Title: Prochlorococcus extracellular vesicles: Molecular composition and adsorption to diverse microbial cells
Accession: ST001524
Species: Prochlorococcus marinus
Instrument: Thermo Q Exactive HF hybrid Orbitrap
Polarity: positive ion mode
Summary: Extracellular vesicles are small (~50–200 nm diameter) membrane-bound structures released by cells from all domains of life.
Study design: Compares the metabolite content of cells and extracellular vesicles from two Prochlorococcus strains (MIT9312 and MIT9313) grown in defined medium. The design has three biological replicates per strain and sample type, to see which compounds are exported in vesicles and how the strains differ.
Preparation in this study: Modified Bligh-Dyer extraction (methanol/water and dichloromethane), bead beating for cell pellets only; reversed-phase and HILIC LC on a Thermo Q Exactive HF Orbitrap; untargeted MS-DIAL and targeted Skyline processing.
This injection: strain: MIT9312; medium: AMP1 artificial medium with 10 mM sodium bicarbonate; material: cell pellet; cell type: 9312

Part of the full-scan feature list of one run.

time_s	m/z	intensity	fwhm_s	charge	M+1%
1278	300.903	1.1e5	68	-	-
1278	87.067	5.9e4	360	-	-
1280	250.051	1.2e5	23	-	-
1280	289.958	9.0e4	79	-	-
1280	384.872	7.8e4	66	-	-
1281	202.918	1.7e5	39	-	-
1281	146.118	5.8e4	483	-	-
1282	167.013	2.9e5	286	-	-
1282	213.098	1.9e5	20	-	-
1282	195.974	1.4e5	354	-	-
1282	195.088	1.1e5	89	-	-
1282	165.077	7.0e4	13	-	-
1283	237.001	1.4e5	339	-	-
1283	194.085	9.1e4	19	-	-
1283	246.932	6.3e4	72	-	-
1284	97.992	4.3e5	339	-	-
1284	236.077	2.0e5	13	-	-
1284	181.048	1.7e5	382	-	-
1284	143.011	1.1e5	306	-	-
1284	191.093	7.4e4	409	-	-
1284	261.121	6.3e4	15	-	-
1285	149.023	9.6e4	39	-	-
1286	157.028	1.2e5	346	-	-
1286	102.034	1.2e5	108	-	-
1286	127.039	6.0e4	15	-	-
1287	208.039	2.2e5	338	-	-
1287	140.021	1.8e5	467	-	-
1287	432.845	7.3e4	38	-	-
1287	173.082	6.5e4	604	-	-
1288	228.069	7.7e4	150	-	-
1290	219.956	9.7e4	70	-	-
1291	558.831	6.0e4	58	-	-
1292	234.077	4.8e5	22	-	-
1292	87.092	2.4e5	9	-	-
1292	288.924	7.8e4	66	-	-
1293	244.935	2.2e5	75	-	-
1293	366.874	8.9e4	68	-	-
1293	326.884	6.4e4	64	-	-
1293	227.970	6.0e4	42	-	-
1294	285.961	1.2e5	73	-	-
1294	464.845	8.7e4	28	-	-
1294	296.918	6.6e4	39	-	-
1295	370.894	1.1e5	63	-	-
1296	285.928	1.4e5	68	-	-
1297	369.898	9.4e4	65	-	-
1297	208.939	6.5e4	32	-	-
1298	156.088	6.4e4	57	-	-
1300	176.093	4.9e5	487	-	-
1302	118.065	3.0e5	364	-	-
1303	112.062	7.8e4	47	-	-
1304	96.056	2.1e5	411	-	-
1304	156.065	6.8e4	53	-	-
1306	111.056	5.1e5	504	-	-
1306	153.066	7.1e4	59	-	-
1307	85.051	7.8e4	252	-	-
1309	231.116	1.7e5	45	-	-
1310	216.085	6.0e4	88	-	-
1311	150.066	8.6e4	271	-	-
1311	434.869	8.1e4	59	-	-
1313	149.082	3.1e5	501	-	-
1313	111.067	2.7e5	481	-	-
1314	153.077	2.2e5	395	-	-
1315	304.922	1.1e5	70	-	-
1315	153.113	9.3e4	18	-	-
1315	86.084	6.5e4	32	-	-
1315	245.935	6.2e4	71	-	-
1316	87.092	2.2e5	6	-	-
1316	128.118	2.0e5	6	-	-
1316	142.123	5.7e4	50	-	-
1317	86.080	6.0e4	26	-	-
1317	303.926	1.0e5	66	-	-
1318	123.067	4.1e5	483	-	-
1318	165.077	8.3e4	54	-	-
1319	101.035	1.0e5	228	-	-
1319	154.061	7.6e4	267	-	-
1319	100.040	7.1e4	291	-	-
1320	142.061	5.0e5	443	-	-
1322	137.071	9.6e4	617	-	-
1327	108.056	2.0e5	415	-	-
1329	302.925	2.4e5	70	-	-
1329	261.946	1.4e5	76	-	-
1330	219.989	6.6e5	79	1	24
1330	368.897	2.2e5	65	-	-
1330	239.964	6.1e4	94	-	-
1331	284.927	5.8e5	69	-	-
1331	218.955	3.5e5	72	-	-
1331	260.912	1.4e5	69	-	-
1331	220.953	1.0e5	71	-	-
1331	351.900	9.7e4	65	-	-
1331	408.890	6.6e4	58	-	-
1332	286.924	1.6e5	69	-	-
1332	352.896	9.5e4	60	-	-
1332	450.845	6.8e4	61	-	-
1332	125.090	6.7e4	490	-	-
1334	350.899	3.3e5	67	-	-
1334	416.871	2.8e5	20	1	29
1334	129.077	2.1e5	392	-	-
1334	540.832	6.8e4	22	-	-
1334	458.827	5.7e4	9	-	-
1335	482.842	1.9e5	15	1	29
1335	654.779	1.5e5	12	1	35
1335	632.784	7.8e4	8	-	-
1335	670.755	6.4e4	5	-	-
1335	164.093	6.4e4	7	-	-
1335	171.088	5.7e4	81	-	-
1336	760.740	6.7e4	5	-	-
1337	165.071	4.3e5	10	-	-
1337	150.001	1.6e5	57	-	-
1337	96.958	7.5e4	18	-	-
1337	102.055	6.9e4	135	-	-
1338	137.984	6.4e5	31	-	-
1338	614.790	1.1e5	6	-	-
1338	178.109	6.6e4	14	-	-
1339	100.051	5.7e5	413	-	-
1339	177.976	2.0e5	13	-	-
1339	215.973	1.8e5	10	-	-
1339	174.947	1.2e5	7	-	-
1339	191.028	1.2e5	19	-	-
1339	142.948	9.2e4	12	-	-
1339	191.104	8.9e4	369	-	-
1339	250.051	5.8e4	5	-	-
1339	183.975	5.7e4	5	-	-
1340	203.956	6.3e5	15	-	-
1340	148.967	3.7e5	12	-	-
1340	136.950	3.4e5	15	-	-
1340	179.010	2.4e5	17	-	-
1340	162.929	1.7e5	10	-	-
1340	180.159	9.4e4	73	-	-
1340	126.078	9.1e4	6	-	-
1341	164.930	1.8e5	13	-	-
1341	134.071	1.7e5	504	-	-
1341	243.948	1.6e5	12	-	-
1341	97.040	1.6e5	326	-	-
1341	146.926	8.4e4	7	-	-
1341	265.189	6.2e4	6	-	-
1342	252.916	4.3e5	12	-	-
1342	168.077	1.3e5	195	-	-
1342	268.926	1.2e5	12	-	-
1342	188.959	1.2e5	14	-	-
1342	294.924	1.1e5	5	-	-
1342	204.923	6.6e4	6	-	-
1343	214.939	6.1e5	14	1	13
1343	152.082	3.3e5	454	-	-
1343	96.045	2.5e5	182	-	-
1343	256.929	1.8e5	10	-	-
1343	184.920	1.7e5	14	-	-
1343	522.836	1.4e5	7	-	-
1343	112.076	8.6e4	60	-	-
1344	126.103	6.8e5	5	-	-
1344	348.878	2.0e5	23	-	-
1344	255.932	1.4e5	8	-	-
1344	598.802	8.9e4	7	-	-
1344	227.970	6.3e5	16	-	-
1344	242.914	3.5e5	17	-	-
1344	250.892	3.0e5	9	-	-
1344	478.857	1.8e5	20	-	-
1344	374.891	1.6e5	12	-	-
1344	480.822	1.6e5	12	-	-
1344	426.851	1.4e5	9	-	-
1344	266.897	1.2e5	6	-	-
1344	255.965	6.2e4	6	-	-
1345	374.857	5.4e5	13	-	-
1345	438.865	4.6e5	13	-	-
1345	290.884	3.0e5	12	-	-
1345	637.781	2.6e5	5	-	-
1345	186.912	2.0e5	9	-	-
1345	182.140	1.9e5	14	-	-
1345	505.839	1.9e5	12	-	-
1345	454.843	1.8e5	9	-	-
1345	440.829	1.6e5	3	-	-
1345	268.947	1.3e5	6	-	-
1345	319.895	7.2e4	6	-	-
1346	610.803	5.3e5	42	-	-
1346	400.889	1.4e5	17	-	-
1346	386.875	1.1e5	14	-	-
1347	532.814	3.3e5	11	-	-
1347	638.776	1.9e5	6	-	-
1347	492.837	1.1e5	13	-	-
1348	234.077	5.0e5	37	-	-
1348	802.817	3.0e5	6	-	-
1348	163.133	2.9e5	153	-	-
1348	442.863	2.6e5	10	-	-
1348	396.848	2.1e5	5	-	-
1348	373.894	1.7e5	11	-	-
1348	744.747	9.0e4	8	-	-
1348	500.859	8.1e4	9	-	-
1348	630.776	7.6e4	5	-	-
1349	173.078	6.7e4	14	-	-
1350	611.803	1.6e5	5	-	-
1350	294.873	1.6e5	32	-	-
1351	360.896	4.0e5	14	-	-
1351	129.332	2.8e5	12	-	-
1351	360.923	2.7e5	6	-	-
1351	652.758	2.4e5	11	-	-
1351	438.833	1.9e5	20	-	-
1352	546.794	3.3e5	17	-	-
1352	571.811	2.9e5	15	-	-
1352	130.969	2.8e5	4	-	-
1352	140.068	2.1e5	15	-	-
1352	440.828	1.0e5	4	-	-
1353	186.956	6.3e5	39	-	-
1353	212.033	2.1e5	24	-	-
1353	506.835	2.1e5	12	-	-
1353	650.792	9.4e4	8	-	-
1353	337.945	7.9e4	7	-	-
1354	332.869	3.6e5	16	-	-
1354	323.903	1.0e5	12	-	-
1355	111.092	4.0e5	9	-	-
1355	845.276	3.3e5	12	-	-
1355	677.776	2.3e5	10	-	-
1356	364.905	3.5e5	7	-	-
1356	899.729	3.4e5	22	-	-
1356	142.097	3.0e5	8	-	-
1356	102.034	1.2e5	7	-	-
1356	182.140	1.1e5	9	-	-
1356	806.798	1.0e5	10	-	-
1356	504.805	7.9e4	6	-	-
1357	448.888	3.5e5	37	-	-
1357	748.332	2.7e5	7	-	-
1357	122.970	2.5e5	7	-	-
1357	697.321	1.1e5	14	-	-
1358	386.887	6.3e5	29	-	-
1358	142.967	5.4e5	30	-	-
1358	226.904	3.4e5	22	-	-
1358	827.238	2.9e5	11	-	-
1358	730.295	1.1e5	9	-	-
1358	590.856	1.1e5	12	-	-
1359	292.876	4.3e5	20	-	-
1359	717.331	3.7e5	18	-	-
1359	612.838	3.6e5	8	-	-
1359	224.027	2.8e5	10	-	-
1359	660.817	2.6e5	13	-	-
1359	249.965	2.4e5	18	-	-
1359	129.030	2.4e5	7	-	-
1359	824.802	2.0e5	14	-	-
1359	505.838	1.3e5	4	-	-
1360	678.816	5.3e5	25	-	-
1360	814.276	3.3e5	9	-	-
1360	816.249	2.6e5	12	-	-
1360	686.331	2.3e5	4	-	-
1360	732.257	2.1e5	9	-	-
1360	679.774	1.3e5	8	-	-
1360	225.207	9.7e4	11	-	-
1361	721.779	6.5e5	24	-	-
1361	634.818	6.2e5	7	-	-
1361	448.848	4.8e5	14	-	-
1361	647.781	4.6e5	16	-	-
1361	728.322	4.2e5	6	-	-
1361	659.276	3.3e5	12	-	-
1361	790.823	2.9e5	9	-	-
1361	398.841	2.9e5	7	-	-
1361	867.761	2.7e5	5	-	-
1361	744.760	2.6e5	21	-	-
1361	708.313	2.4e5	23	-	-
1362	612.870	7.0e5	29	-	-
1362	615.815	7.0e5	25	-	-
1362	421.870	5.6e5	27	-	-
1362	863.815	4.9e5	23	-	-
1362	621.856	4.5e5	23	-	-
1362	740.817	3.8e5	30	-	-
1362	572.807	3.7e5	18	-	-
1362	699.769	3.7e5	11	-	-
1362	462.877	3.2e5	6	-	-
1362	750.303	2.8e5	10	-	-
1362	527.835	2.2e5	4	-	-
1362	878.248	2.2e5	12	-	-
1362	292.920	1.9e5	6	-	-
1362	440.829	1.1e5	5	-	-
1362	509.851	6.8e5	29	1	50
1362	466.887	6.5e5	32	-	-
1362	253.932	6.4e5	29	-	-
1362	638.834	3.9e5	25	-	-
1362	532.833	3.8e5	26	-	-
1362	752.275	2.9e5	6	-	-
1362	748.832	2.5e5	20	-	-
1362	868.799	1.4e5	20	-	-
1362	399.888	1.2e5	6	-	-
1362	334.898	1.2e5	5	-	-
1363	827.741	5.4e5	26	1	45
1363	765.238	1.2e5	13	-	-
1363	847.249	1.1e5	5	-	-
1364	699.800	7.2e5	26	-	-
1364	783.777	6.0e5	21	-	-
1364	888.741	5.8e5	15	-	-
1364	782.737	4.5e5	39	-	-
1364	444.905	2.9e5	20	-	-
1364	856.267	2.6e5	7	-	-
1364	722.780	2.6e5	18	-	-
1364	94.547	2.1e5	4	-	-
1364	762.834	1.4e5	13	-	-
1364	396.906	1.2e5	11	-	-
1364	258.941	9.0e4	9	-	-
1365	531.834	5.7e5	22	-	-
1365	421.901	4.4e5	31	-	-
1365	743.758	4.1e5	21	-	-
1365	790.322	3.8e5	13	-	-
1365	704.780	3.4e5	7	-	-
1365	102.128	3.2e5	6	-	-
1365	867.258	3.0e5	5	-	-
1365	741.284	2.6e5	5	-	-
1365	860.212	2.1e5	26	-	-
1366	663.847	6.0e5	21	-	-
1366	832.313	4.6e5	15	-	-
1366	812.804	4.2e5	21	-	-
1366	196.941	4.1e5	40	-	-
1366	700.834	3.2e5	28	-	-
1366	761.294	3.1e5	9	-	-
1366	82.027	3.0e5	19	-	-
1366	561.829	1.3e5	12	-	-
1366	163.098	1.1e5	6	-	-
1366	190.954	9.7e4	8	-	-
1367	359.922	5.6e5	27	-	-
1367	106.046	4.5e5	24	-	-
1367	603.818	3.9e5	11	-	-
1367	210.943	3.4e5	19	-	-
1367	679.274	3.2e5	10	-	-
1367	754.249	2.2e5	13	-	-
1368	897.757	6.9e5	21	-	-
1368	443.904	5.4e5	29	-	-
1368	874.304	4.8e5	20	2	75
1368	838.730	3.9e5	5	-	-
1368	94.546	3.0e5	4	-	-
1368	762.799	1.8e5	8	-	-
1368	657.305	1.1e5	6	-	-
1369	593.831	7.2e5	26	-	-
1369	696.852	6.9e5	28	-	-
1369	656.834	6.1e5	27	-	-
1369	770.313	6.0e5	23	-	-
1369	575.293	5.2e5	28	-	-
1369	280.923	5.0e5	39	-	-
1369	792.295	5.0e5	18	2	69
1369	275.939	4.9e5	21	-	-
1369	781.304	4.9e5	21	-	-
1369	492.852	4.5e5	15	-	-
1369	876.276	4.1e5	14	-	-
1369	849.222	4.0e5	13	-	-
1369	601.847	4.0e5	6	-	-
1369	510.888	3.9e5	29	-	-
1369	359.896	3.6e5	7	-	-
1369	805.258	3.1e5	4	-	-
1369	528.851	2.8e5	13	-	-
1369	722.816	2.7e5	11	-	-
1369	303.909	2.5e5	5	-	-
1369	292.920	2.4e5	11	-	-
1369	677.778	2.4e5	12	-	-
1370	759.322	6.0e5	21	2	77
1370	645.811	5.7e5	8	-	-
1370	739.313	4.4e5	4	-	-
1370	623.829	4.2e5	14	-	-
1370	293.955	3.0e5	13	-	-
1370	700.799	2.9e5	13	-	-
1370	675.340	2.4e5	22	-	-
1370	626.291	1.0e5	10	-	-
1370	834.286	4.2e5	13	-	-
1370	576.834	4.2e5	30	-	-
1370	554.852	3.8e5	29	-	-
1370	825.267	3.7e5	9	-	-
1370	803.285	3.5e5	17	-	-
1370	277.098	2.0e5	5	-	-
1370	100.076	1.3e5	4	-	-
1371	877.748	7.0e5	23	-	-
1371	660.784	6.6e5	26	-	-
1371	541.818	4.3e5	19	-	-
1371	594.870	3.9e5	11	-	-
1371	766.746	3.8e5	26	-	-
1371	612.838	3.7e5	9	-	-
1371	780.836	3.5e5	29	-	-
1371	814.276	3.5e5	12	-	-
1371	616.815	3.4e5	13	-	-
1371	810.742	3.3e5	5	-	-
1371	794.267	3.0e5	4	-	-
1371	568.842	3.0e5	7	-	-
1371	858.240	2.5e5	4	-	-
1371	847.250	2.5e5	6	-	-
1371	299.905	1.3e5	26	-	-
1371	438.833	1.2e5	5	-	-
1372	316.920	7.0e5	24	-	-
1372	885.296	6.8e5	25	-	-
1372	90.977	6.5e5	36	-	-
1372	404.886	6.4e5	34	-	-
1372	868.730	6.0e5	18	-	-
1372	805.760	5.9e5	27	-	-
1372	382.890	5.9e5	28	-	-
1372	802.820	5.5e5	25	-	-
1372	102.975	5.2e5	27	-	-
1372	761.796	4.9e5	17	-	-
1372	616.852	4.7e5	26	-	-
1372	470.870	4.1e5	31	-	-
1372	355.929	4.0e5	29	-	-
1372	583.810	3.7e5	9	-	-
1372	594.833	3.7e5	27	-	-
1372	796.240	3.1e5	5	-	-
1372	590.854	2.9e5	5	-	-
1372	704.779	2.7e5	7	-	-
1372	785.246	2.6e5	20	-	-
1372	871.709	2.3e5	6	-	-
1372	784.781	2.1e5	16	-	-
1372	579.866	1.2e5	4	-	-
1372	400.889	1.1e5	8	-	-
1373	773.757	7.0e5	30	-	-
